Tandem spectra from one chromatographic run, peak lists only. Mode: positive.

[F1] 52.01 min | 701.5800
184.0727 [999];
339.2887 [108];
340.2919 [101];
362.2446 [56];
363.2486 [48]

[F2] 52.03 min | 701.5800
309.3367 [39];
339.3457 [51];
340.3890 [46];
362.2669 [999];
363.2497 [842];
364.0978 [35];
388.3193 [84];
389.2323 [144];
390.3497 [43];
391.2910 [32];
463.3796 [33];
538.6707 [42];
560.6411 [68];
625.5345 [148];
641.5731 [35];
642.6663 [125];
643.6257 [107];
645.5010 [62];
682.7126 [36];
683.6799 [467];
684.6712 [105]

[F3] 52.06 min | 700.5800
184.0728 [452];
309.2777 [31];
313.2728 [102];
339.2885 [999];
362.2445 [521];
388.2601 [49]

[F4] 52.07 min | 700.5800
184.0718 [45];
339.4111 [36];
362.2630 [999];
388.3098 [107];
390.3043 [44];
559.6359 [32];
682.6230 [196];
683.7218 [44]

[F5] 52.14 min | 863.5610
503.8008 [39];
515.5101 [30];
520.9667 [78];
521.7922 [154];
539.7619 [61];
579.4674 [63];
583.2937 [59];
603.7815 [946];
662.1006 [74];
693.9154 [38];
694.8239 [44];
706.7245 [31];
730.7305 [46];
731.8988 [46];
732.7837 [391];
844.9983 [54];
845.8396 [999]

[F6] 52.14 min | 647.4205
479.2336 [100];
535.2957 [669];
591.3584 [999];
647.4211 [717]

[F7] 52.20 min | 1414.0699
706.7050 [825];
707.6893 [999];
708.6790 [278];
720.7064 [110];
721.7094 [145];
722.7407 [49];
889.7563 [45];
890.7793 [76];
1354.2877 [33]

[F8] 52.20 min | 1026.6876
522.6333 [199];
540.6545 [999];
702.6210 [181];
863.6187 [39];
864.7847 [330];
1008.8568 [30]

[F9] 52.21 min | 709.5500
184.0730 [999];
185.0766 [330];
186.0773 [240]

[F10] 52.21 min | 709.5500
184.0520 [999];
185.0173 [337];
186.0463 [174]

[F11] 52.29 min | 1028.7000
522.8597 [102];
523.5612 [226];
524.7322 [262];
540.6390 [631];
541.6183 [979];
542.5935 [999];
702.7129 [37];
703.6318 [258];
704.5939 [273];
864.7980 [99];
865.8286 [221];
866.8483 [645];
979.0281 [31];
994.9277 [33];
996.8884 [31];
1011.0087 [132]

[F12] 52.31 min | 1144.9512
311.2869 [46];
345.2072 [77];
442.4192 [495];
568.3800 [89];
707.4365 [267];
849.7404 [278];
884.9402 [146];
952.0533 [100];
1012.9435 [312];
1014.7279 [414];
1088.1442 [156];
1110.2043 [295];
1127.2217 [338];
1128.1342 [999]

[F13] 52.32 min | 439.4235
115.0674 [999];
140.0506 [60];
153.0859 [120];
171.0945 [555];
185.0912 [594];
199.1425 [32];
200.1238 [344];
348.3427 [77];
421.4797 [178];
423.5199 [31]

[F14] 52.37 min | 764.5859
577.6355 [112];
578.7031 [131];
579.6449 [661];
580.5760 [32];
706.6656 [999]

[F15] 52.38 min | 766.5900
184.1105 [60];
377.3632 [79];
390.3499 [36];
579.7181 [102];
580.7366 [48];
581.7180 [119];
583.5671 [165];
625.6282 [132];
668.6288 [45];
707.5659 [999];
708.6602 [761];
748.7947 [187];
749.6791 [113]

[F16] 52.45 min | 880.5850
227.2099 [144];
283.2714 [250];
324.3720 [144];
504.4832 [156];
570.5762 [207];
584.3842 [154];
601.6573 [570];
611.5695 [195];
624.6597 [486];
707.6077 [258];
763.7666 [152];
768.9015 [360];
802.8392 [154];
816.8209 [167];
820.9141 [268];
822.7086 [296];
830.5272 [230];
848.7354 [362];
862.9182 [999];
863.9099 [479];
865.8328 [722];
868.1328 [183]

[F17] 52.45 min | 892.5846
227.2856 [542];
255.2415 [235];
283.3358 [540];
316.1718 [296];
364.3134 [178];
563.8475 [297];
577.6229 [235];
614.6922 [189];
629.7811 [200];
706.7563 [525];
724.6703 [420];
734.7681 [192];
780.9456 [170];
794.9849 [202];
832.7029 [430];
848.0244 [192];
856.9072 [179];
857.8638 [219];
860.9586 [211];
864.5239 [172];
875.0452 [999];
876.0000 [744]

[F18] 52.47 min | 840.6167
184.0417 [985];
227.2137 [86];
309.3073 [337];
365.2161 [68];
580.7143 [60];
588.6622 [64];
603.7842 [57];
653.7471 [201];
654.6509 [69];
655.6665 [999];
701.4563 [90];
707.6364 [258];
708.6979 [282];
709.8119 [723];
727.7723 [62];
728.6703 [92];
752.6331 [83];
780.7433 [132];
781.7686 [125];
782.6998 [352];
822.7579 [541];
823.8535 [124]

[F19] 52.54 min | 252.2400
113.1221 [39];
138.0460 [310];
140.1468 [222];
153.0927 [343];
155.1475 [69];
180.1514 [999];
180.7985 [113];
195.1419 [108]

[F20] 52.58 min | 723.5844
102.0911 [133];
123.1164 [47];
184.0727 [516];
184.1688 [240];
185.0764 [44];
202.1066 [48];
283.2621 [36];
302.1953 [182];
340.3200 [853];
366.3356 [47];
422.3978 [30];
583.4659 [55];
623.4970 [230];
723.5855 [999]

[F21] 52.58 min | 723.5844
184.0964 [362];
202.1446 [33];
283.3016 [82];
302.1790 [204];
340.2841 [999];
366.3237 [60];
467.4132 [172];
540.6019 [55];
583.5726 [134];
623.5920 [881];
705.6426 [57];
706.5603 [42]

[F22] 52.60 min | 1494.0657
603.6749 [147];
706.6310 [999];
707.6709 [153];
709.7434 [134];
716.9020 [212];
720.7628 [152];
728.6803 [128];
730.8131 [158];
732.0803 [234];
734.8490 [135];
746.5309 [182];
758.9064 [133];
762.7903 [257];
787.9501 [229];
788.9978 [185];
791.7168 [135];
832.7747 [199];
970.0371 [131];
973.8071 [131];
1141.6378 [210];
1142.5128 [199];
1435.2488 [161]

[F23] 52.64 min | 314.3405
83.1151 [140];
86.1055 [144];
99.0942 [254];
111.0579 [136];
149.0750 [186];
159.1234 [142];
178.0553 [180];
181.0966 [587];
208.1832 [529];
230.2629 [801];
236.2926 [144];
239.1971 [939];
241.1150 [140];
253.1893 [372];
255.2226 [648];
256.3231 [865];
272.2990 [999];
279.1794 [250];
283.2241 [351];
301.0739 [148]

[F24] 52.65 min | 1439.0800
706.6954 [947];
707.6829 [423];
708.6732 [32];
720.7181 [137];
721.6974 [59];
731.8017 [52];
732.7306 [999];
733.6655 [433];
746.7186 [133];
747.7552 [64];
889.7281 [52];
915.6685 [58];
916.6846 [32];
1379.2437 [36];
1380.3127 [45]

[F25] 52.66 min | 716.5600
183.9160 [999];
573.6111 [58];
574.6096 [322];
575.5969 [445];
698.6309 [44]

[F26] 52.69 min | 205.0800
83.0197 [53];
102.0863 [187];
107.0980 [182];
111.1106 [82];
121.1327 [433];
145.1652 [87];
146.1500 [81];
147.0737 [140];
163.1449 [431];
164.0571 [136];
177.0729 [498];
177.9465 [104];
187.1573 [999];
201.1570 [72]

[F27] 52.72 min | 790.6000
184.0888 [44];
603.6398 [145];
604.5879 [209];
605.5027 [999];
606.5236 [31];
732.7098 [289];
772.7048 [91]

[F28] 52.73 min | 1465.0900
707.6963 [54];
732.7271 [999];
733.7031 [414];
746.7118 [130];
747.6475 [57];
757.7151 [61];
758.7005 [42];
915.7156 [62];
916.8103 [30]

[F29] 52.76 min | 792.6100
184.0870 [184];
185.1149 [63];
233.1307 [40];
454.4017 [40];
573.7454 [42];
604.6486 [114];
605.7836 [511];
606.8611 [301];
607.6942 [999];
609.8601 [74];
647.5648 [212];
651.7527 [101];
655.7451 [45];
679.6537 [47];
706.8870 [47];
707.7808 [106];
732.5885 [52];
733.5911 [514];
734.6799 [153];
746.9904 [45];
756.6172 [54];
774.7612 [729]

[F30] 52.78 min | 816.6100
184.0525 [595];
475.3184 [36];
561.6886 [52];
629.7457 [125];
630.7769 [177];
631.7310 [999];
731.5815 [98];
758.7716 [49];
798.7660 [155]

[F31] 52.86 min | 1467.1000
732.6814 [535];
733.6793 [999];
734.6489 [665];
735.5992 [130];
746.7415 [64];
747.6732 [138];
748.6954 [97];
916.7709 [49];
917.8363 [48];
1407.2419 [35]

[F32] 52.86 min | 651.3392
277.1934 [98];
294.7139 [41];
295.3455 [999];
322.0371 [451];
591.6616 [30];
594.4253 [89];
595.4104 [111];
632.5043 [82];
633.7863 [325];
634.4309 [934]

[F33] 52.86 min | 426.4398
106.9423 [51];
156.1613 [50];
213.8785 [50];
214.8676 [50];
234.9505 [53];
284.8264 [45];
291.8648 [42];
291.8838 [42];
300.3243 [104];
333.0871 [45];
354.3674 [65];
366.3707 [132];
377.1240 [51];
396.4198 [123];
398.4292 [54];
408.4183 [999]

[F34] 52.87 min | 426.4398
300.3201 [100];
355.9660 [35];
370.3350 [46];
408.5030 [999];
409.4953 [203]

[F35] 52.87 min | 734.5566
184.0369 [999];
185.0221 [426];
186.0773 [490];
187.0443 [110];
595.5867 [111];
624.7186 [39];
693.5656 [90]

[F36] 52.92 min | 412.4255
212.2344 [544];
213.2015 [54];
240.2507 [580];
268.3209 [62];
270.2741 [38];
324.2053 [31];
351.4301 [35];
382.4135 [34];
394.4833 [999];
395.4638 [300];
402.9688 [37]

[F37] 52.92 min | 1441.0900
706.6790 [482];
707.6989 [937];
708.6717 [625];
709.6868 [125];
720.6884 [90];
721.6618 [124];
722.6970 [110];
732.6793 [523];
733.6743 [999];
734.6880 [810];
735.6687 [163];
746.7252 [78];
747.7419 [134];
748.6790 [86];
890.7815 [63];
891.7537 [50];
915.8606 [38];
916.7247 [74];
917.8586 [54];
1381.2544 [106];
1382.2710 [55]

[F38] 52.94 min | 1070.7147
498.4695 [78];
566.8026 [149];
584.5902 [999];
585.5481 [32];
745.8784 [32];
746.7286 [187];
908.7368 [272];
1052.9270 [56]

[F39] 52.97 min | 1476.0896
732.7360 [863];
733.6866 [46];
742.7610 [36];
743.7980 [34];
744.6669 [999];
745.7108 [31];
746.7346 [127];
758.8041 [153];
915.8116 [35];
927.6257 [57];
1109.7767 [115];
1110.5420 [44];
1417.3063 [55]

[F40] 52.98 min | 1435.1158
702.6592 [65];
703.6697 [591];
717.8339 [38];
732.7247 [840];
733.7494 [47];
746.7593 [101];
915.7611 [999]

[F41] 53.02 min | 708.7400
184.0727 [999];
185.0764 [222];
186.0771 [110]

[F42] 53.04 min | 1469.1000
732.6507 [185];
733.6553 [717];
734.6582 [999];
735.6375 [813];
736.7109 [286];
737.8103 [66];
747.5851 [156];
748.7552 [141];
749.7906 [107];
750.7197 [46];
917.7174 [64];
918.7354 [58];
919.7448 [36];
1409.2114 [62]

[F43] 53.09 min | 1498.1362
732.6613 [583];
733.5197 [34];
746.7264 [110];
766.7033 [999];
780.7274 [117];
915.8064 [87];
949.9352 [34];
1439.4030 [49]

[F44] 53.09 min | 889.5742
345.2628 [43];
581.4292 [49];
605.4518 [48];
623.4875 [43];
629.6612 [999];
647.7048 [34];
706.7683 [127];
732.8167 [51];
757.7620 [41];
758.9207 [51];
829.2852 [61];
830.8201 [32];
857.8159 [32];
871.8538 [228]

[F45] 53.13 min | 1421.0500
580.7267 [61];
592.3724 [57];
687.5477 [69];
688.6801 [999];
689.7134 [289];
704.7898 [75];
714.6794 [87];
715.8672 [44];
720.7091 [62];
732.6725 [290];
733.7733 [354];
734.7308 [263];
747.7623 [40];
756.7783 [40];
767.7790 [73];
841.6366 [63];
897.9503 [67];
898.9412 [46];
901.9504 [37];
922.8748 [132];
1108.1958 [38];
1421.0673 [96]

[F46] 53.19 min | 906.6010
309.2790 [306];
310.2600 [99];
357.2806 [103];
369.4274 [77];
513.5201 [156];
585.0792 [85];
609.6177 [112];
629.7278 [108];
653.6454 [132];
686.7690 [131];
734.7716 [140];
752.7065 [135];
771.6826 [159];
803.6674 [119];
827.5623 [105];
847.5538 [119];
848.7042 [121];
870.9495 [141];
874.5581 [147];
888.0349 [261];
888.8729 [999];
889.8252 [243]

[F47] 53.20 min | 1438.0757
705.8605 [59];
706.6473 [845];
720.5930 [121];
732.6420 [999];
733.6395 [50];
746.7039 [142];
889.7480 [46];
915.7639 [128];
916.8226 [31];
1379.2529 [66]

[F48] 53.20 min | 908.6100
196.1328 [142];
277.1606 [103];
348.2477 [210];
364.4240 [126];
541.5696 [142];
574.7538 [114];
575.6093 [249];
581.4709 [146];
584.6799 [999];
603.7310 [205];
631.7719 [110];
665.1973 [121];
671.5158 [158];
722.6592 [325];
746.8081 [251];
752.6257 [170];
755.9375 [106];
876.9203 [258];
878.7877 [160];
885.9211 [192];
890.9001 [430];
891.8630 [554]

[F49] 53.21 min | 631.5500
131.1465 [105];
176.1908 [107];
177.1582 [225];
178.1714 [208];
187.2175 [102];
189.2111 [160];
191.1634 [120];
249.2433 [106];
271.3090 [367];
272.2324 [454];
289.3634 [159];
290.3045 [104];
341.2763 [360];
342.2810 [475];
343.3726 [393];
345.4055 [490];
346.3358 [999];
347.3087 [787];
556.6658 [103];
557.6214 [226];
575.7479 [268];
613.6570 [671]

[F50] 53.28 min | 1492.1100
732.6836 [786];
733.6863 [949];
734.6467 [220];
746.7228 [106];
747.7694 [128];
748.7484 [33];
758.6650 [806];
759.6697 [999];
760.6437 [258];
772.6722 [120];
773.6897 [172];
774.6832 [36];
915.6353 [44];
916.7318 [50];
941.7557 [43];
942.7689 [63];
1432.2711 [73];
1433.2822 [45]

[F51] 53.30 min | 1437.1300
704.7655 [54];
705.7195 [722];
719.8167 [48];
732.0766 [43];
732.7072 [992];
733.7065 [48];
746.6978 [80];
915.7197 [999];
916.8820 [43]

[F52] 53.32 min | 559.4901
405.4832 [153];
447.4500 [999];
448.3364 [71];
487.5533 [39];
541.6129 [46];
544.6208 [108]

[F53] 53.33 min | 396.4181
326.3662 [57];
336.3937 [37];
360.4379 [79];
368.4069 [999];
369.0228 [53];
378.4428 [502];
379.3438 [76]

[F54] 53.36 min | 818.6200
142.1223 [102];
162.2064 [43];
184.0725 [999];
185.0763 [198];
186.0755 [65];
246.0876 [67];
258.0914 [45];
327.2693 [35];
346.7685 [38];
370.9200 [45];
578.5339 [50];
731.8606 [41]

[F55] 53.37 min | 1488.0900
571.6147 [41];
572.6307 [66];
695.6273 [53];
696.5728 [49];
705.7264 [290];
706.6987 [171];
730.6520 [168];
732.7023 [891];
746.7534 [151];
747.7971 [44];
754.6550 [245];
755.6091 [346];
756.5661 [999];
758.6540 [183];
770.8014 [106];
782.7054 [685];
783.7216 [271];
796.8353 [81];
939.8235 [44];
965.7351 [536];
966.7728 [282];
1429.3038 [59]

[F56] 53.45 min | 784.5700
183.9793 [999];
184.8218 [196];
185.9184 [45];
724.5253 [128];
725.5425 [45]

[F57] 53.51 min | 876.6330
117.1383 [990];
118.1416 [230];
125.0002 [33];
145.1698 [33];
162.8457 [34];
184.0728 [999];
185.0762 [95];
315.9249 [35];
368.3840 [60];
467.2093 [31]

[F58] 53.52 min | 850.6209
117.1383 [896];
118.1415 [219];
119.1441 [35];
184.0727 [999];
185.0767 [76];
190.0216 [36];
201.2111 [39];
223.9006 [33];
227.1996 [149];
232.7459 [33];
255.2306 [72];
312.1538 [38];
363.2258 [36];
388.9367 [40];
435.2525 [38];
489.3437 [40];
529.6675 [42];
644.6974 [43];
657.9104 [36];
759.7442 [37];
765.2298 [35];
791.8939 [44]

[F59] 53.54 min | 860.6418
103.1228 [999];
184.0729 [215];
281.2470 [303];
309.2793 [33]

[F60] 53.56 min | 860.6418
184.1333 [120];
281.3181 [999];
309.2753 [278];
578.3979 [115];
604.5963 [100];
605.7777 [99];
620.6092 [133];
628.7211 [101];
675.6445 [584];
677.5911 [145];
688.6881 [115];
732.7273 [199];
733.7260 [903];
758.8413 [188];
759.7625 [389];
800.8064 [196];
801.8625 [144];
811.3828 [122];
814.8239 [182];
824.8180 [217];
842.8212 [859];
843.8076 [592]

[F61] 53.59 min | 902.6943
356.1492 [81];
538.6652 [62];
543.3643 [61];
603.6661 [284];
604.5851 [65];
620.2272 [86];
642.7029 [220];
717.8987 [102];
732.8175 [478];
733.6066 [169];
734.8289 [60];
758.6858 [999];
761.5973 [209];
771.7913 [87];
772.7567 [73];
867.0092 [73];
870.1874 [61];
870.8923 [93];
884.8324 [373];
885.8453 [140];
886.4900 [69];
887.2213 [64]

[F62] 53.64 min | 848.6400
184.1064 [81];
274.3362 [62];
300.1034 [78];
478.4816 [97];
577.6021 [999];
578.4808 [76];
603.5814 [58];
655.5643 [65];
663.7432 [398];
689.9152 [76];
717.8624 [102];
726.7172 [57];
732.8142 [165];
746.8102 [66];
772.6866 [155];
788.7040 [174];
789.6847 [180];
790.6584 [70];
816.7693 [106];
820.8041 [69];
830.7604 [165];
831.8058 [223]

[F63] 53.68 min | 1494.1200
732.6467 [328];
733.6892 [802];
734.6722 [859];
735.6658 [468];
736.7069 [63];
746.7247 [49];
747.7255 [125];
748.7045 [124];
749.6841 [66];
758.7316 [299];
759.7068 [879];
760.6968 [999];
761.6868 [490];
762.6136 [63];
772.7073 [46];
773.7812 [134];
774.7102 [122];
775.7515 [74];
917.7101 [68];
943.7887 [47];
944.8607 [46];
1434.2640 [115]

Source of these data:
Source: Homo sapiens
Acquired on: LTQ Orbitrap Velos
Study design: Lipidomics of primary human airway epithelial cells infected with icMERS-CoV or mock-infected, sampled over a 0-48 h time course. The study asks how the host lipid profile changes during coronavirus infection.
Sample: treatment: mock infection; material: primary human airway epithelial cells; time: 48 h; method: lipidomics LC-MS/MS positive mode, HSS T3 column, LTQ Orbitrap Velos
Dataset: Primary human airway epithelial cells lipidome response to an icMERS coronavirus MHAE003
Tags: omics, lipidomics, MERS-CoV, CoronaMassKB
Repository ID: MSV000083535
